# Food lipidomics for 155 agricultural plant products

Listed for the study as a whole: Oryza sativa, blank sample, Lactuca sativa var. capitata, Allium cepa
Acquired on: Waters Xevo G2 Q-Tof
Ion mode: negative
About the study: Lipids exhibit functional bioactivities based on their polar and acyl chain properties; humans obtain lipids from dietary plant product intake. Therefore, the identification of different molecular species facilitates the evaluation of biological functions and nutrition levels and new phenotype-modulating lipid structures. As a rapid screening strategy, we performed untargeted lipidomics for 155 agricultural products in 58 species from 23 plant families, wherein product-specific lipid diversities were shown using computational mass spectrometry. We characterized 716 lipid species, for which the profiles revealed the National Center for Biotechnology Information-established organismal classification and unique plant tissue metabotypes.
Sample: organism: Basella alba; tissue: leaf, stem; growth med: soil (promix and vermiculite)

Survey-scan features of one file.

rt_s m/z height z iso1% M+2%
397 1093.756 4.5e2 - - -
397 941.720 3.5e2 - - -
398 731.645 4.4e2 - - -
398 911.699 3.8e2 - - -
398 182.834 2.6e2 - - -
398 1045.760 4.6e2 - - -
398 939.666 4.6e2 - - -
398 938.532 2.6e2 - - -
398 908.677 2.5e2 - - -
398 670.462 5.2e2 - - -
398 933.695 4.8e2 - - -
398 872.638 4.5e2 - - -
398 742.674 4.0e2 - - -
398 322.709 2.4e2 - - -
398 1156.765 2.2e2 - - -
398 988.756 2.9e2 - - -
398 1142.772 2.6e2 - - -
399 1031.789 4.8e2 - - -
399 877.665 3.8e2 - - -
399 904.675 3.2e2 - - -
399 101.934 3.4e2 - - -
399 843.664 5.8e2 - - -
399 696.464 5.5e2 - - -
399 918.704 5.1e2 - - -
399 1445.939 4.3e2 1 50 -
399 322.719 3.2e2 - - -
399 935.696 2.6e2 - - -
400 877.677 6.8e2 1 54 -
400 878.651 3.3e2 - - -
400 880.674 2.6e2 - - -
400 571.482 4.7e2 - - -
400 691.427 3.6e2 - - -
400 899.680 6.9e2 - - -
400 939.541 3.0e2 - - -
400 1060.808 3.0e2 - - -
400 925.718 5.6e2 1 81 45
400 299.200 4.1e2 - - -
400 764.598 4.0e2 - - -
400 199.806 3.1e2 - - -
400 137.012 2.8e2 - - -
